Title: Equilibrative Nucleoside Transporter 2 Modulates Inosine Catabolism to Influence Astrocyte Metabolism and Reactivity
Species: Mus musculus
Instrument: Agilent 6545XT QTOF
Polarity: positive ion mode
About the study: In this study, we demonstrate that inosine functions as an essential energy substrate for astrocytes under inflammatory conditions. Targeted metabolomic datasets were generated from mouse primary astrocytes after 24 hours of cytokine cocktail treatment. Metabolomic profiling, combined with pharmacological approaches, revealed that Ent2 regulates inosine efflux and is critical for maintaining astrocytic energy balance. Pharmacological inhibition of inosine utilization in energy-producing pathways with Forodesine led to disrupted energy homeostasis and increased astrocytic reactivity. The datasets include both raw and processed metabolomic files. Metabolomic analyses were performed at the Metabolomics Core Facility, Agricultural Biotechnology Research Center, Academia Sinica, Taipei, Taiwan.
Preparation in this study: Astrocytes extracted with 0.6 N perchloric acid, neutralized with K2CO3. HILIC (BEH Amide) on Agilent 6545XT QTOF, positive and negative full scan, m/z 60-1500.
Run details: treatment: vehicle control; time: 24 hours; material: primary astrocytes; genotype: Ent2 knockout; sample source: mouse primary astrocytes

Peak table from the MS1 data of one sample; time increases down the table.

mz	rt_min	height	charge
81.913	4.60	5.3e2	-
298.813	4.60	4.9e2	-
59.060	4.60	2.8e2	-
100.076	4.61	3.8e2	-
210.196	4.61	2.7e2	-
347.084	4.63	1.2e3	-
209.956	4.63	1.0e3	-
215.964	4.63	8.8e2	-
249.911	4.63	4.0e2	-
418.905	4.64	4.8e2	-
424.912	4.64	4.8e2	-
440.886	4.64	4.3e2	-
193.982	4.64	3.7e2	-
402.931	4.65	7.4e2	-
386.957	4.65	6.3e2	-
88.040	4.65	6.1e2	-
265.070	4.66	5.2e2	-
99.099	4.66	5.8e2	-
93.044	4.66	4.2e2	-
303.024	4.66	3.8e2	-
95.060	4.67	6.7e2	-
122.072	4.67	3.9e2	-
249.095	4.67	3.0e2	-
135.044	4.67	2.4e2	-
210.087	4.68	1.2e3	-
198.087	4.68	8.8e2	-
111.079	4.68	5.3e2	-
429.240	4.68	3.4e2	-
152.082	4.68	2.7e2	-
164.082	4.69	3.7e2	-
186.197	4.70	3.3e2	-
143.154	4.71	5.4e2	-
99.044	4.71	3.0e2	-
156.102	4.71	1.3e3	-
245.113	4.71	1.2e3	-
162.076	4.71	8.6e2	-
165.054	4.71	2.8e2	-
213.207	4.71	2.7e2	-
70.066	4.72	7.4e2	-
100.076	4.72	2.9e2	-
